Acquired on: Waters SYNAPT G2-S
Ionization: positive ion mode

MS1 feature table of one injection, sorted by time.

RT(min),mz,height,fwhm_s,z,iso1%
8.87,285.1834,1.2e3,15,-,-
8.87,235.2049,1.0e3,15,-,-
8.87,479.2233,1.0e3,13,-,-
8.87,357.1448,8.8e2,19,-,-
8.87,157.1015,7.0e2,19,-,-
8.91,618.9333,1.9e3,43,-,-
8.91,650.9106,1.7e3,29,-,-
8.91,365.1387,1.4e3,21,-,-
8.91,323.2204,1.2e3,13,-,-
8.91,217.1947,1.2e3,11,-,-
8.91,383.2172,1.2e3,13,-,-
8.91,245.1888,1.0e3,17,-,-
8.91,245.8790,1.0e3,21,-,-
8.91,362.1926,8.0e2,17,-,-
8.94,257.1505,2.7e3,10,-,-
8.94,629.3991,2.2e3,32,-,-
8.94,408.1672,2.0e3,10,-,-
8.94,694.4436,1.3e3,21,-,-
8.94,1168.8457,7.3e2,8,-,-
8.98,311.1251,2.6e3,6,-,-
8.98,311.2206,2.4e3,14,-,-
8.98,174.1276,1.9e3,100,-,-
8.98,406.1707,1.9e3,62,-,-
8.98,265.2153,1.4e3,26,-,-
8.98,461.2144,1.4e3,27,-,-
8.98,279.1934,1.3e3,36,-,-
8.98,459.1765,1.2e3,28,-,-
8.98,302.0778,8.1e2,12,-,-
9.01,680.4193,2.4e3,19,2,74
9.01,691.9659,1.8e3,32,2,94
9.01,247.2050,1.3e3,26,-,-
9.01,291.2673,1.3e3,21,-,-
9.05,649.4081,2.6e3,64,-,-
9.05,237.2206,2.4e3,19,-,-
9.05,689.4877,2.2e3,23,-,-
9.05,243.8836,2.1e3,77,-,-
9.05,598.4265,1.8e3,45,-,-
9.08,768.4477,2.7e3,11,2,86
9.08,776.4306,2.3e3,11,2,77
9.08,719.4621,2.3e3,9,-,-
9.08,710.3918,2.3e3,15,2,99
9.08,810.4926,2.2e3,8,-,-
9.08,439.1384,2.2e3,17,-,-
9.08,636.3674,2.2e3,15,-,-
9.08,614.3781,2.1e3,27,-,-
9.08,741.4729,2.0e3,9,-,-
9.08,763.4888,2.0e3,9,-,-
9.08,658.3790,1.9e3,15,-,-
9.08,724.4483,1.7e3,16,-,-
9.11,606.9389,2.7e3,38,-,-
9.11,669.9527,2.6e3,38,2,82
9.11,658.4074,2.5e3,17,2,56
9.11,587.4044,2.5e3,32,-,-
9.11,636.3936,2.0e3,23,-,-
9.11,667.4757,2.0e3,23,2,78
9.11,595.3893,1.9e3,29,-,-
9.11,182.1901,1.8e3,79,-,-
9.11,609.4159,1.7e3,45,-,-
9.11,338.3409,1.5e3,36,-,-
9.11,251.1993,1.5e3,45,-,-
9.11,675.4366,1.4e3,11,-,-
9.11,551.3278,1.3e3,13,-,-
9.11,644.3543,1.2e3,9,-,-
9.11,427.3383,1.1e3,25,-,-
9.16,273.1826,2.3e3,17,-,-
9.16,344.2265,2.1e3,17,-,-
9.16,576.9149,1.8e3,25,-,-
9.16,697.4492,1.8e3,13,-,-
9.16,229.1945,1.7e3,15,-,-
9.16,410.1541,1.5e3,21,-,-
9.16,189.1633,1.2e3,11,-,-
9.19,145.1009,2.7e3,10,-,-
9.19,287.1994,2.5e3,38,-,-
9.19,645.4634,2.4e3,21,2,63
9.19,1189.7781,2.3e3,15,-,-
9.19,121.1011,2.0e3,28,-,-
9.19,219.2101,1.9e3,38,-,-
9.19,1173.8031,1.8e3,25,-,-
9.19,201.1630,1.6e3,8,-,-
9.19,614.3634,1.2e3,21,-,-
9.23,527.3891,2.0e3,15,-,-
9.23,265.1779,1.7e3,17,-,-
9.23,465.2083,1.5e3,36,-,-
9.23,559.5153,1.4e3,19,-,-
9.23,541.3634,1.1e3,32,-,-
9.26,483.1802,2.2e3,45,-,-
9.26,447.1970,2.2e3,45,-,-
9.26,462.1728,1.6e3,38,-,-
9.26,1124.8187,1.6e3,12,-,-
9.26,599.3984,1.5e3,23,-,-
9.26,124.0868,1.3e3,38,-,-
9.30,359.1971,2.5e3,36,-,-
9.30,606.8846,2.5e3,34,-,-
9.30,587.9065,1.2e3,25,-,-
9.33,565.3899,2.7e3,28,-,-
9.33,221.1168,2.5e3,17,-,-
9.33,623.4501,2.5e3,21,-,-
9.33,140.9921,1.4e3,81,-,-
9.37,551.3636,2.4e3,23,-,-
9.37,302.2184,2.0e3,68,-,-
9.37,582.8959,2.0e3,23,-,-
9.37,464.1736,1.2e3,23,-,-
9.40,1129.7777,2.7e3,24,1,55
9.40,1145.7484,2.4e3,30,1,83
9.40,574.9075,2.3e3,32,-,-
9.40,329.2079,2.1e3,34,-,-
9.43,601.4384,2.3e3,13,-,-
9.48,477.1852,2.6e3,83,-,-
9.48,468.1685,2.4e3,58,-,-
9.48,413.2644,1.7e3,73,-,-
9.48,469.1648,1.7e3,51,-,-
9.51,267.2098,2.6e3,25,-,-
9.51,397.3241,2.5e3,21,-,-
9.51,570.3481,2.5e3,30,-,-
9.51,108.5174,2.1e3,75,-,-
9.51,175.1477,2.0e3,34,-,-
9.51,532.8896,1.8e3,13,-,-
9.55,387.1352,2.2e3,49,-,-
9.55,557.4121,2.2e3,8,-,-
9.58,529.3527,2.3e3,10,-,-
9.58,538.4196,1.9e3,10,-,-
9.65,286.2239,2.4e3,32,-,-
9.69,243.2309,1.7e3,10,-,-
9.72,455.2919,2.6e3,8,-,-
9.72,189.1635,2.3e3,30,-,-
9.75,124.9644,2.1e3,89,-,-
9.79,363.3050,2.6e3,13,-,-
